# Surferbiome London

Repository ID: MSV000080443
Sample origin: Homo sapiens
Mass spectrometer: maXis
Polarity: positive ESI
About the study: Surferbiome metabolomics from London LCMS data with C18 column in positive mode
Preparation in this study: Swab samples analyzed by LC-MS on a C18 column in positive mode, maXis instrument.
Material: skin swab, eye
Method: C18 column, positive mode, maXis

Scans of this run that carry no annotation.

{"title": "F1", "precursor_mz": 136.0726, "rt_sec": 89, "peakList": [[78.9956, 986], [89.0569, 1947], [107.0489, 1755], [107.0880, 986], [109.0636, 2307], [124.0396, 1466], [136.0723, 10000]]}

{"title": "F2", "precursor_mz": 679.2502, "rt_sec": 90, "peakList": [[151.0626, 423], [160.9657, 454], [337.1052, 6641], [338.0418, 491], [338.1122, 840], [339.1083, 572], [365.1357, 10000], [366.1385, 3489], [367.1432, 1001], [369.1122, 479], [415.1332, 429], [500.0783, 442]]}

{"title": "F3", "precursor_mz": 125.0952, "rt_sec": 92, "peakList": [[81.0691, 3206], [97.0613, 2927], [107.0841, 10000], [108.0447, 2542], [125.0967, 6738]]}

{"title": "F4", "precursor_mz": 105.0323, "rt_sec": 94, "peakList": [[79.0150, 2349], [84.9574, 1700], [86.0161, 2590], [105.0325, 10000]]}

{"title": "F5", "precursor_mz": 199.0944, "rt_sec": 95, "peakList": [[90.9446, 2742], [93.0706, 3979], [95.0467, 2634], [95.0816, 3010], [99.0453, 3010], [123.0056, 4087], [123.0405, 3118], [140.0456, 7471], [146.9642, 3386], [152.1051, 2957], [155.0652, 3547], [161.0363, 4248], [161.9457, 2688], [165.0888, 2849], [169.0493, 3655], [171.0869, 3386], [176.0891, 2903], [181.0850, 7637], [182.0823, 5322], [183.1002, 5913], [187.1572, 3171], [199.0983, 10000]]}

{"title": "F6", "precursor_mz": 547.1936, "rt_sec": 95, "peakList": [[169.0907, 489], [176.0812, 474], [221.0890, 408], [222.9699, 445], [228.0895, 423], [233.0771, 2123], [234.0785, 809], [248.0019, 401], [261.0798, 430], [273.0630, 525], [314.1601, 474], [320.1178, 489], [321.0646, 401], [337.1052, 10000], [338.1118, 1890], [373.0889, 430], [392.1123, 408], [407.0442, 401], [503.0429, 474]]}

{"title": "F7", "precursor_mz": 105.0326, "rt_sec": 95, "peakList": [[77.7846, 479], [92.5210, 2157], [105.0343, 10000]]}

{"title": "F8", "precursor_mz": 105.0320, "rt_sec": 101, "peakList": [[88.0207, 5137], [95.0506, 2181], [105.0336, 10000]]}

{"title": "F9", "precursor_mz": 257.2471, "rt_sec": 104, "peakList": [[89.0578, 7690], [101.0635, 4055], [139.0373, 3987], [147.0823, 5312], [153.0505, 4756], [163.0743, 10000], [165.0900, 5034], [167.0703, 6084], [167.1448, 4336], [201.0748, 4055], [204.0255, 5942], [204.0567, 4475], [205.1286, 3987], [221.1186, 5244], [226.0466, 4685], [237.0869, 5454], [239.1380, 5732], [239.1973, 4824], [240.0959, 4055], [241.1011, 3987], [248.1053, 4126], [257.2432, 6572]]}

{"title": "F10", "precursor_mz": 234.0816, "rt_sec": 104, "peakList": [[95.0447, 6670], [97.0278, 7868], [119.8362, 7733], [127.1585, 7733], [129.0551, 10000], [139.0443, 9601], [151.1065, 8003], [153.0849, 6136], [170.0796, 7334], [173.0818, 6136], [199.0953, 9201], [199.1345, 6935], [210.1383, 9201], [211.0527, 8268], [215.0189, 6136], [215.0963, 8802], [215.1763, 7199], [217.0788, 7070], [217.1110, 8268], [218.1344, 7334], [224.0844, 7868], [231.9908, 7604]]}

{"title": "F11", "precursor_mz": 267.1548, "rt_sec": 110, "peakList": [[97.0626, 2732], [100.0469, 3025], [105.0346, 2585], [107.0468, 2488], [122.9550, 3416], [125.1002, 2732], [139.0798, 2634], [151.0968, 5513], [163.1089, 3025], [171.2170, 2927], [187.0268, 2585], [189.1218, 2976], [197.1256, 2537], [225.1540, 3611], [231.1378, 2585], [248.1595, 2878], [249.1397, 3416], [249.1679, 3123], [251.1707, 2537], [257.0677, 6050], [265.1394, 2830], [267.1544, 10000]]}

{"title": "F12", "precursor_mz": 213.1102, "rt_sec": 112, "peakList": [[95.0487, 3794], [99.0409, 3735], [100.0270, 3909], [105.0318, 5229], [109.0648, 3735], [141.0533, 4312], [145.0619, 4426], [150.0626, 9771], [151.0382, 4941], [151.0748, 4541], [153.0924, 6147], [155.1035, 4312], [163.0772, 5747], [164.0777, 4080], [167.0729, 3735], [169.1632, 4023], [170.1211, 4194], [175.0672, 4368], [177.0947, 5000], [195.0685, 6094], [195.1005, 5117], [213.1107, 10000]]}

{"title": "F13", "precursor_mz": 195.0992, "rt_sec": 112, "peakList": [[99.0750, 3156], [107.0468, 2953], [107.0941, 4430], [133.0853, 3088], [135.0426, 6714], [136.0712, 10000], [137.0568, 7452], [141.0604, 4499], [149.0951, 3626], [150.0644, 3827], [151.0993, 4832], [157.0455, 2953], [159.0647, 3558], [167.1140, 4094], [171.0324, 4163], [176.0789, 4832], [176.9317, 2685], [176.9687, 4163], [177.1142, 3289], [178.1209, 2752], [179.0666, 3692], [179.1012, 2685]]}

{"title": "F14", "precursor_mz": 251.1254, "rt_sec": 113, "peakList": [[102.9648, 2468], [104.1036, 2468], [105.0285, 2725], [107.0838, 2639], [109.0573, 2170], [121.1038, 2340], [148.0820, 2297], [151.1163, 3362], [171.0817, 2340], [178.1075, 4468], [194.0868, 3489], [203.1094, 2170], [216.1375, 2595], [217.0377, 2468], [224.0754, 2256], [229.0722, 2937], [232.1603, 2937], [233.1033, 2725], [233.1410, 2213], [247.8047, 2979], [249.1458, 2383], [251.1256, 10000]]}

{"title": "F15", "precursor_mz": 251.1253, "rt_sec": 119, "peakList": [[105.0325, 1637], [105.0672, 2018], [111.0844, 2192], [125.0556, 2076], [137.0538, 2018], [143.1052, 1930], [147.0812, 1696], [147.1136, 1783], [151.0699, 1578], [153.0920, 1578], [155.0663, 1871], [155.1009, 1754], [161.0943, 1783], [177.0189, 1666], [187.0703, 1725], [196.0720, 2135], [198.1176, 1725], [207.0978, 1550], [209.1195, 1608], [217.1155, 2515], [233.1367, 1725], [251.1265, 10000]]}

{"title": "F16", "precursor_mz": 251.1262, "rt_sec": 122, "peakList": [[79.0522, 1066], [82.0260, 780], [85.0625, 1964], [117.1101, 715], [119.0933, 728], [125.1003, 923], [126.0336, 767], [131.9735, 703], [133.0673, 767], [136.0696, 741], [154.1692, 741], [155.1071, 741], [164.1191, 793], [175.0806, 728], [187.0270, 767], [191.0679, 741], [207.8683, 767], [209.1209, 1066], [214.1165, 780], [221.0910, 767], [227.0912, 845], [251.1245, 10000]]}

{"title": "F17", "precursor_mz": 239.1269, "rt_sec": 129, "peakList": [[89.0550, 3704], [93.0841, 3333], [95.0496, 3228], [105.0316, 7617], [105.0530, 3333], [107.0838, 3281], [112.0840, 5132], [117.0914, 5186], [133.0809, 3228], [137.0940, 5767], [138.0920, 3650], [148.0748, 3599], [149.0974, 4021], [163.0758, 5767], [173.0661, 3491], [181.0863, 3440], [183.1031, 3440], [195.1352, 3862], [203.1222, 3386], [217.0261, 3440], [222.1189, 3599], [239.1232, 10000]]}

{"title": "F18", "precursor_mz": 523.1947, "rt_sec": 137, "peakList": [[209.0754, 2440], [251.1230, 507], [267.1205, 743], [279.1237, 483], [281.1344, 539], [283.1250, 423], [283.1521, 567], [337.1054, 10000], [338.1110, 1803], [339.1395, 599], [365.1408, 613]]}

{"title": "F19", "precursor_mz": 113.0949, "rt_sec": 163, "peakList": [[75.0151, 1844], [95.0826, 10000], [95.1029, 2874], [96.0065, 2057], [96.0902, 2375], [113.0944, 7803]]}

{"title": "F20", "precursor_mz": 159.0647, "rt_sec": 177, "peakList": [[95.0796, 750], [97.0650, 961], [98.9758, 1115], [99.0374, 865], [117.0562, 1307], [123.0790, 1019], [124.0285, 558], [138.0265, 192], [141.0900, 1827], [141.1265, 1154], [142.0940, 961], [142.1177, 1366], [143.1029, 769], [159.0637, 10000]]}

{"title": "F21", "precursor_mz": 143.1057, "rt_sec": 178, "peakList": [[81.0663, 1279], [83.0879, 2815], [84.9567, 1442], [84.9776, 1442], [85.0630, 2698], [97.0612, 1349], [97.1017, 1791], [98.0310, 1279], [100.9237, 1605], [101.0963, 2395], [107.0830, 1976], [115.0730, 1372], [125.0964, 2094], [126.0978, 1534], [143.1062, 10000]]}

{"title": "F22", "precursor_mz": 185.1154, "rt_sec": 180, "peakList": [[81.0673, 1602], [93.0658, 1447], [95.0796, 1344], [99.0611, 1654], [106.0721, 1525], [110.0644, 1757], [111.0446, 1602], [115.0667, 1395], [121.0986, 2739], [125.0935, 1783], [133.0625, 1473], [141.0816, 1421], [149.0963, 1473], [149.1143, 1835], [151.0807, 1680], [151.1065, 1757], [161.0893, 1447], [163.1140, 1550], [166.1235, 1473], [167.1079, 2688], [169.0984, 1473], [185.1164, 10000]]}

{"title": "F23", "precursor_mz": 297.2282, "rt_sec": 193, "peakList": [[95.0841, 3213], [107.0486, 3574], [112.0863, 2312], [113.0231, 3394], [115.0796, 2072], [117.0391, 2162], [121.0403, 2192], [133.0626, 2493], [141.0888, 2942], [143.0853, 2102], [149.0974, 2102], [153.0890, 2072], [154.1247, 2522], [158.1260, 2102], [196.1417, 2192], [202.1051, 2283], [253.1476, 2554], [257.0742, 2372], [279.1523, 2283], [281.1302, 3064], [295.2244, 2192], [297.2284, 10000]]}

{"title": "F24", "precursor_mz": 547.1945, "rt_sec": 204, "peakList": [[181.0496, 3359], [182.0556, 486], [185.0797, 553], [186.0854, 504], [233.0790, 1696], [305.1367, 578], [335.1796, 990], [337.1052, 10000], [337.1623, 578], [338.1071, 3250], [339.1385, 546], [343.1047, 461], [511.2939, 415]]}

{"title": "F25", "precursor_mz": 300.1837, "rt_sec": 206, "peakList": [[95.0847, 1864], [99.0425, 3145], [101.0609, 2329], [107.0871, 1797], [137.0940, 4409], [141.0886, 1731], [177.1272, 1797], [183.1000, 3044], [184.1017, 1697], [188.0875, 2013], [205.1222, 3877], [209.1159, 2446], [223.1326, 5557], [247.1311, 3196], [255.1207, 1514], [263.1196, 1897], [265.1430, 5742], [266.1436, 1598], [267.1543, 2047], [283.1539, 10000], [283.1915, 1531], [284.1580, 1747]]}

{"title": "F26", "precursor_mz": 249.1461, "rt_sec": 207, "peakList": [[97.0650, 759], [101.0654, 833], [102.0611, 845], [109.0655, 833], [123.0805, 1151], [126.0936, 1236], [135.1134, 734], [137.0985, 759], [153.0897, 734], [161.0922, 942], [163.1062, 771], [173.0932, 734], [187.0538, 869], [188.0393, 796], [192.0924, 783], [197.0166, 771], [201.0916, 918], [209.0673, 734], [219.0806, 906], [233.1730, 796], [238.1193, 918], [249.1473, 10000]]}

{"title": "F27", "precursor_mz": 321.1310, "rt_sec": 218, "peakList": [[123.0413, 870], [132.0965, 478], [150.0624, 478], [155.1082, 464], [157.0851, 544], [163.1106, 920], [179.1036, 471], [206.0891, 500], [219.1323, 551], [221.0872, 587], [235.1196, 478], [245.1352, 515], [268.0895, 478], [284.1274, 833], [285.1690, 659], [287.1711, 696], [302.1842, 464], [304.2285, 870], [305.1707, 602], [307.9965, 551], [308.1360, 471], [321.1305, 10000]]}

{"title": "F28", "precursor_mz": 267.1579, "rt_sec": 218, "peakList": [[96.0415, 1588], [107.0837, 1588], [123.0818, 1787], [125.0956, 2754], [135.0833, 1638], [136.0856, 1588], [137.0194, 1613], [137.0969, 1787], [147.0773, 2258], [149.0958, 1985], [161.0920, 1588], [176.1919, 1713], [183.0988, 2805], [189.1292, 1687], [205.1163, 1787], [207.1377, 1588], [211.1161, 1761], [238.0825, 1985], [249.1193, 2507], [249.1482, 4392], [250.1506, 2233], [267.1557, 10000]]}

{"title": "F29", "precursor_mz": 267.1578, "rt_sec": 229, "peakList": [[95.0466, 1555], [95.0834, 1359], [112.0881, 1279], [130.0710, 1339], [139.1100, 2146], [149.1288, 1398], [165.0924, 1240], [171.1168, 1260], [173.0607, 1299], [173.0994, 1771], [174.0690, 1339], [191.0650, 1417], [191.1073, 1260], [206.0910, 2559], [209.1538, 1359], [215.1382, 1359], [222.1038, 1240], [231.1406, 2362], [233.1442, 1456], [248.1144, 1318], [249.1521, 2401], [267.1555, 10000]]}

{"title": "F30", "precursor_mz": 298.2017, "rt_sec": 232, "peakList": [[85.0619, 699], [93.0766, 709], [94.0647, 869], [101.0575, 709], [107.0838, 889], [123.0778, 1019], [129.0551, 739], [137.0605, 1059], [167.1050, 750], [172.1341, 909], [195.1081, 829], [240.1583, 1368], [243.0774, 729], [243.1022, 879], [251.1655, 949], [263.1637, 1548], [265.1458, 1349], [265.1717, 759], [279.1532, 769], [280.1894, 849], [281.1861, 819], [298.2024, 10000]]}

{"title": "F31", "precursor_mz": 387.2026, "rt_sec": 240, "peakList": [[99.0420, 4009], [100.0468, 5547], [139.0770, 5142], [147.1159, 3967], [155.1008, 3887], [161.0899, 3726], [167.1068, 4128], [200.1286, 3845], [210.1180, 4128], [213.1137, 6802], [231.1221, 4089], [247.1660, 4048], [293.1774, 4170], [297.1842, 3806], [335.2220, 4575], [337.1038, 3765], [351.2142, 10000], [351.2687, 3887], [368.2372, 4292], [369.1928, 3845], [369.2640, 6235], [387.2007, 9150]]}

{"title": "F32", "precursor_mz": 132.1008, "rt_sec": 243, "peakList": [[86.0948, 5537], [87.1036, 1005], [90.0501, 1471], [95.0894, 1520], [104.0935, 1569], [132.1012, 10000]]}

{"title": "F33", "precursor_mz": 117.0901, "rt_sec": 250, "peakList": [[116.0688, 3655], [117.0388, 7690], [117.0928, 10000], [117.1356, 3655]]}

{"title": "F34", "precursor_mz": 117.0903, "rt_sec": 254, "peakList": [[75.0255, 10000], [97.9898, 5679], [115.0477, 6914], [117.0886, 5801]]}

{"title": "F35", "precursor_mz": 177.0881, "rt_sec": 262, "peakList": [[85.0601, 4627], [88.8844, 3885], [109.0636, 2810], [119.0510, 4877], [119.0910, 4546], [137.0661, 5950], [141.0958, 3555], [147.0582, 3885], [153.9618, 5123], [156.8587, 4050], [161.0994, 4877], [165.0901, 4297], [177.0917, 10000]]}

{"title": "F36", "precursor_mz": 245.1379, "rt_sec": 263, "peakList": [[95.0816, 2500], [97.0984, 4141], [102.9386, 2656], [111.0405, 3125], [111.0803, 2578], [121.1016, 2656], [125.0948, 2344], [133.0992, 2461], [155.0836, 2266], [163.1056, 2305], [171.0948, 2383], [196.0915, 2812], [203.1236, 2500], [211.1309, 2461], [216.1046, 2422], [222.0922, 2500], [224.0874, 2422], [225.0913, 3242], [226.1752, 2578], [227.1231, 4531], [229.1542, 2656], [245.1396, 10000]]}

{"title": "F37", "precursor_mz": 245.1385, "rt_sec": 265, "peakList": [[85.0656, 1318], [95.0874, 1384], [106.0353, 1604], [113.0648, 1560], [120.0801, 1604], [123.0785, 1428], [125.0970, 1912], [126.1005, 1428], [143.1080, 1582], [159.1149, 1626], [165.0876, 1296], [171.1040, 1318], [173.0793, 1516], [189.1137, 2703], [193.0996, 1274], [194.0759, 1824], [208.1376, 1450], [211.1350, 1318], [213.0125, 1384], [228.1617, 1384], [235.0834, 1714], [245.1378, 10000]]}

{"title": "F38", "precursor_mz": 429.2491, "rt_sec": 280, "peakList": [[99.0434, 4636], [125.0946, 4233], [143.1036, 5200], [151.1127, 5000], [163.0757, 6128], [165.1252, 5405], [189.1108, 4839], [207.1420, 4194], [238.1431, 4717], [241.1419, 4355], [253.1392, 4636], [271.1526, 3831], [295.2260, 4517], [316.2357, 4556], [393.2649, 6494], [395.2420, 4153], [395.2790, 7539], [411.2420, 6733], [413.2522, 4919], [414.2556, 4314], [427.2615, 4395], [429.2513, 10000]]}

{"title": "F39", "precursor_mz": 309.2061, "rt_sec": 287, "peakList": [[87.0443, 5103], [93.0668, 4767], [99.0790, 4431], [109.0636, 5236], [109.1031, 4564], [111.0803, 4833], [119.0859, 7789], [123.0763, 6444], [125.0980, 5169], [135.0743, 5033], [175.1087, 4700], [193.1232, 4631], [205.1232, 7583], [275.1959, 10000], [278.1552, 4967], [289.1773, 5506], [290.1800, 6711], [291.1991, 8994], [293.2048, 5236], [293.2604, 4631], [307.1585, 5906], [307.1816, 5236]]}

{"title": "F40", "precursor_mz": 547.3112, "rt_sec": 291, "peakList": [[125.0944, 1309], [157.0856, 2122], [171.1037, 1357], [189.1130, 1813], [213.1126, 2544], [227.1243, 1569], [233.0772, 1399], [261.1100, 2308], [337.1047, 10000], [338.1069, 1943], [341.1942, 2203], [355.2124, 2725], [359.2031, 1528], [373.2211, 4138], [374.2274, 1617], [387.1999, 2350], [401.2184, 1943], [511.2919, 1691], [529.3034, 2578], [530.2978, 1520], [545.2670, 1293], [547.3159, 1602]]}

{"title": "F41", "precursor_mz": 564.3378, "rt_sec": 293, "peakList": [[159.1200, 3502], [171.1018, 3660], [209.1110, 3912], [227.1260, 5964], [228.1308, 4986], [245.1388, 3977], [317.1771, 5837], [321.2030, 5048], [341.1948, 3533], [355.2147, 3660], [359.2074, 5176], [371.2490, 4356], [385.3120, 6784], [387.2051, 5176], [387.2317, 4418], [509.3072, 3598], [529.3016, 10000], [530.3041, 5365], [547.3702, 3502], [561.2968, 4766], [561.3408, 6501], [562.3657, 5678]]}

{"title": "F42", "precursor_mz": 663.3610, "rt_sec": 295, "peakList": [[91.0548, 3560], [125.0943, 6001], [139.1133, 3647], [171.1024, 4587], [227.1302, 10000], [245.1368, 4324], [337.1086, 4058], [347.1840, 3677], [397.2234, 6411], [415.2325, 5649], [429.2428, 5059], [457.2461, 3411], [475.2559, 7207], [476.2657, 4971], [527.2479, 5117], [587.2676, 4883], [627.3406, 6675], [628.3450, 5410], [646.3613, 3940], [661.3168, 3970], [661.3857, 4766], [663.3631, 6973]]}

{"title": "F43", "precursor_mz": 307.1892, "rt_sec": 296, "peakList": [[97.0974, 2406], [99.0475, 4736], [111.0791, 2406], [123.0821, 2593], [123.1200, 2406], [143.1055, 2520], [154.0928, 2632], [155.0988, 2406], [155.8101, 2856], [165.1134, 2482], [166.9319, 2294], [175.0938, 2368], [183.0577, 2294], [194.1538, 2556], [247.1611, 2520], [249.0601, 2820], [273.1852, 3345], [289.1801, 5303], [289.2070, 2520], [289.2534, 3008], [291.1974, 2520], [307.1914, 10000]]}

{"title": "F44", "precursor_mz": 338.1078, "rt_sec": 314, "peakList": [[107.0900, 1120], [109.0639, 1007], [123.0784, 1056], [126.0982, 1007], [135.0788, 1007], [143.0910, 1023], [179.1038, 1332], [187.1479, 1186], [210.0721, 1104], [234.1607, 1007], [261.0414, 1088], [279.2053, 1088], [290.2519, 1056], [301.2316, 1039], [303.1521, 1056], [305.2087, 1640], [309.2224, 1218], [317.9982, 1169], [319.2282, 1023], [326.1603, 1023], [336.2215, 1315], [338.1085, 10000]]}

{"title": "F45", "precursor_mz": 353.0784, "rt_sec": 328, "peakList": [[77.9373, 878], [81.0656, 1176], [105.0713, 982], [107.0489, 1027], [110.0561, 908], [121.0973, 997], [129.0642, 1071], [135.1158, 967], [149.0562, 967], [163.0709, 893], [175.1356, 938], [184.1078, 938], [209.1225, 1027], [220.9532, 967], [227.1270, 1057], [235.1449, 923], [236.7413, 982], [256.1953, 923], [334.2038, 952], [337.2456, 863], [347.6629, 893], [353.0768, 10000]]}

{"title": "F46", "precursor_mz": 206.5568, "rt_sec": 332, "peakList": [[81.0316, 3743], [94.0610, 802], [100.0490, 2996], [105.0329, 10000], [106.0371, 1871], [106.0538, 3369], [125.0714, 2300], [147.9226, 1444], [148.0871, 2942], [149.0927, 2406], [160.9866, 2620], [162.0673, 3049], [162.0977, 2834], [164.9676, 4277], [178.9976, 5400], [188.1569, 1925], [195.0490, 8130], [195.0862, 909], [197.0089, 7969], [198.0200, 2781], [204.0516, 3477]]}

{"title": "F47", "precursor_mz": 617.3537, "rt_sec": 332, "peakList": [[125.0985, 3835], [149.0603, 7026], [155.1054, 3958], [171.0995, 6841], [189.1157, 3589], [203.1427, 3252], [227.1278, 8682], [241.1422, 5337], [281.2137, 3037], [298.1280, 2883], [337.1077, 3926], [397.2195, 3621], [411.2368, 9663], [415.2343, 6504], [429.2487, 7974], [563.3292, 3191], [581.3319, 10000], [582.3365, 3804], [599.3459, 6533], [603.3823, 2915], [615.3472, 3621], [617.3600, 6045]]}

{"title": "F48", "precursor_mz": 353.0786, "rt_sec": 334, "peakList": [[99.0393, 2500], [101.9808, 2581], [105.0692, 2976], [107.0838, 2817], [113.0943, 2739], [135.1134, 3096], [143.0743, 2500], [182.1547, 2581], [191.1410, 2460], [213.1719, 2739], [221.0772, 2539], [239.1604, 2698], [263.2335, 3293], [279.1537, 2460], [285.1002, 2659], [293.0752, 2659], [295.1490, 2620], [317.2187, 4009], [319.2338, 3452], [336.2167, 2620], [351.2111, 4880], [353.0752, 10000]]}

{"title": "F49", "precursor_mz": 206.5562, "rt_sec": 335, "peakList": [[105.0327, 10000], [106.0361, 4275], [125.0979, 4551], [129.0845, 414], [131.9550, 4275], [141.9945, 3518], [148.0941, 2690], [148.9857, 759], [155.1059, 4622], [160.9877, 6621], [161.9963, 4275], [165.1181, 4622], [168.9744, 2620], [179.0020, 4966], [182.9712, 3862], [182.9927, 3171], [187.1137, 3242], [195.0491, 9033], [196.1165, 4346], [197.0110, 6484], [200.9789, 3655]]}

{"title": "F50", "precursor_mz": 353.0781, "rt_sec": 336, "peakList": [[99.0750, 6665], [139.1451, 5835], [155.1084, 5557], [165.0875, 5371], [193.0885, 4907], [203.1888, 5278], [234.0786, 5557], [237.1114, 5000], [245.1926, 5835], [245.2300, 6021], [261.2245, 5371], [273.1485, 5000], [276.1959, 4814], [288.2336, 6479], [291.2315, 5093], [293.2057, 5186], [299.1960, 5093], [316.2372, 6206], [335.7067, 5278], [337.2387, 4907], [351.2489, 5742], [353.0758, 10000]]}

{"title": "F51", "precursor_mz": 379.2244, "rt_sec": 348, "peakList": [[92.8866, 692], [133.0855, 564], [151.0626, 547], [151.1084, 547], [169.0871, 529], [175.0150, 10000], [176.0201, 1375], [176.1446, 649], [177.0268, 589], [178.1155, 564], [193.0241, 3135], [193.1658, 547], [209.1548, 589], [249.0871, 4287], [305.1509, 2861], [313.2061, 623], [323.1633, 1196], [327.2310, 606], [349.2027, 615], [363.2790, 734], [377.2337, 803], [379.2254, 5107]]}

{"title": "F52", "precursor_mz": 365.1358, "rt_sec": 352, "peakList": [[100.0729, 1013], [105.0307, 909], [109.1002, 1043], [111.1140, 939], [176.1395, 880], [191.1435, 1177], [199.1068, 954], [200.9624, 999], [213.2013, 820], [224.0996, 834], [227.1422, 834], [245.8221, 834], [252.2591, 939], [253.2008, 894], [263.1690, 850], [291.1165, 954], [307.0948, 1774], [327.2063, 1133], [333.1916, 1028], [363.2151, 894], [363.2483, 1385], [365.1374, 10000]]}

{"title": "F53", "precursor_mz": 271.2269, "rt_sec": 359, "peakList": [[85.0620, 418], [95.0835, 1117], [97.0982, 1063], [101.0596, 466], [107.0881, 439], [109.0991, 487], [111.1129, 1152], [124.1217, 425], [129.1253, 500], [133.1049, 466], [137.1301, 1104], [151.1483, 630], [155.1443, 425], [165.1281, 432], [175.1525, 507], [207.2107, 740], [217.1970, 980], [219.2135, 576], [225.2222, 1261], [235.2059, 788], [253.2151, 815], [271.2277, 10000]]}

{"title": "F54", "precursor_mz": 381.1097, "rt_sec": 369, "peakList": [[100.1204, 618], [111.0446, 704], [121.1038, 865], [135.1134, 902], [147.1154, 668], [147.1377, 704], [173.1157, 692], [175.0171, 1471], [182.1519, 704], [193.8459, 754], [239.1481, 668], [249.1458, 593], [259.2010, 618], [266.1565, 643], [269.2267, 630], [271.1563, 1038], [305.2607, 618], [321.1963, 630], [339.1828, 630], [345.2724, 692], [365.3124, 915], [381.1088, 10000]]}

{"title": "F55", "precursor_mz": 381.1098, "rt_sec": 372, "peakList": [[81.0691, 690], [107.0859, 820], [145.1002, 794], [149.0634, 755], [159.1174, 820], [173.1368, 677], [197.1508, 716], [199.2048, 664], [207.1523, 768], [208.1319, 807], [225.1689, 964], [229.1897, 703], [235.1352, 729], [243.1891, 677], [267.1565, 664], [276.9034, 872], [282.2746, 716], [285.1608, 807], [305.1984, 938], [344.7262, 755], [363.3033, 938], [381.1101, 10000]]}

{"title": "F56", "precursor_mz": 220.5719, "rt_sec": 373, "peakList": [[93.0438, 1652], [105.0334, 10000], [105.0571, 1428], [106.0394, 1495], [112.9887, 1049], [116.9745, 1027], [119.0866, 1094], [160.9884, 1005], [161.9927, 1094], [163.0764, 2722], [164.0777, 1473], [173.0505, 1562], [179.0020, 1049], [182.9713, 1094], [197.0111, 1094], [197.0503, 1473], [198.0170, 1138], [201.1820, 1473], [209.0629, 4175], [210.1326, 1361], [215.0226, 2233], [218.0581, 1027]]}

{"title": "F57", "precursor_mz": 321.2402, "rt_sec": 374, "peakList": [[85.0254, 616], [95.0472, 837], [97.1004, 1802], [111.1151, 1035], [123.0764, 907], [125.1025, 744], [149.0611, 616], [151.0990, 756], [155.0789, 756], [161.0592, 686], [161.1303, 640], [167.0833, 698], [206.1590, 790], [211.1743, 663], [231.1260, 651], [245.2275, 1070], [263.2344, 1082], [281.2477, 1570], [312.1379, 721], [318.2275, 790], [319.2224, 709], [321.2409, 10000]]}

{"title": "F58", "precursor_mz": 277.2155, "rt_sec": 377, "peakList": [[91.0483, 6230], [95.0487, 5068], [109.1007, 4246], [110.9735, 4246], [117.0655, 10000], [121.1005, 4041], [133.0993, 4246], [137.1243, 4385], [145.1002, 6782], [147.1113, 4795], [149.0243, 8081], [162.1229, 4658], [163.1445, 4385], [167.0326, 8081], [171.1052, 4453], [179.0028, 4453], [179.0888, 4658], [179.1837, 4863], [189.1560, 6304], [217.1697, 5479], [233.1316, 7876], [277.2178, 7808]]}

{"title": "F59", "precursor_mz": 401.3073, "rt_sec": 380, "peakList": [[89.0772, 408], [123.0337, 1938], [141.0488, 3176], [159.0638, 3201], [163.1120, 426], [169.0503, 5586], [170.0559, 415], [187.0654, 10000], [188.0683, 838], [197.0510, 561], [215.0668, 7754], [216.0723, 583], [225.1256, 705], [233.0779, 430], [243.1421, 1521], [244.1425, 670], [271.1424, 9111], [272.1447, 1244], [299.2156, 1641], [327.2162, 1357], [345.2292, 415], [401.3025, 446]]}

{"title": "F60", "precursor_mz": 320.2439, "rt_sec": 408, "peakList": [[89.0220, 2036], [145.0852, 10000], [146.0884, 939], [173.0797, 481], [201.1489, 3008], [202.1478, 1284], [219.1566, 528], [229.1445, 986], [247.1592, 616], [303.2183, 3269], [304.2217, 986], [318.2155, 659]]}

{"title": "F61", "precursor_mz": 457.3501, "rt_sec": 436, "peakList": [[95.0826, 432], [96.0883, 345], [117.0863, 313], [137.1328, 677], [138.1340, 432], [177.0850, 317], [191.1103, 309], [202.1756, 365], [228.1346, 329], [231.2134, 329], [245.2222, 404], [270.2193, 452], [271.1554, 535], [325.2858, 385], [421.3480, 365], [422.3547, 424], [428.3098, 412], [437.3318, 480], [438.3317, 579], [439.3535, 321], [455.3488, 749], [457.3505, 10000]]}

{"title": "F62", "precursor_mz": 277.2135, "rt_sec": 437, "peakList": [[91.0501, 2864], [93.0687, 2705], [96.0845, 2549], [105.0688, 2627], [107.0853, 2471], [117.0735, 2744], [119.0888, 2432], [123.0829, 2157], [137.1313, 2744], [141.0675, 2549], [145.1026, 3059], [153.1244, 2313], [165.0518, 2825], [165.1388, 2196], [179.0777, 2471], [179.1411, 2354], [181.1207, 2432], [192.0844, 2744], [219.2156, 3530], [243.2115, 2903], [261.2219, 3372], [277.2100, 10000]]}

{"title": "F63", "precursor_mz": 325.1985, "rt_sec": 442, "peakList": [[83.0843, 1100], [99.0137, 1045], [109.0646, 1157], [109.0947, 1940], [111.0824, 1008], [121.1008, 1250], [123.1185, 1176], [125.0957, 1885], [135.1152, 1268], [143.1020, 1231], [191.0719, 1362], [191.1790, 1026], [205.1202, 1063], [207.8681, 1008], [223.1749, 970], [223.2075, 970], [263.2364, 1624], [265.2236, 1008], [323.1447, 1063], [323.1947, 1194], [323.2576, 1829], [325.1982, 10000]]}
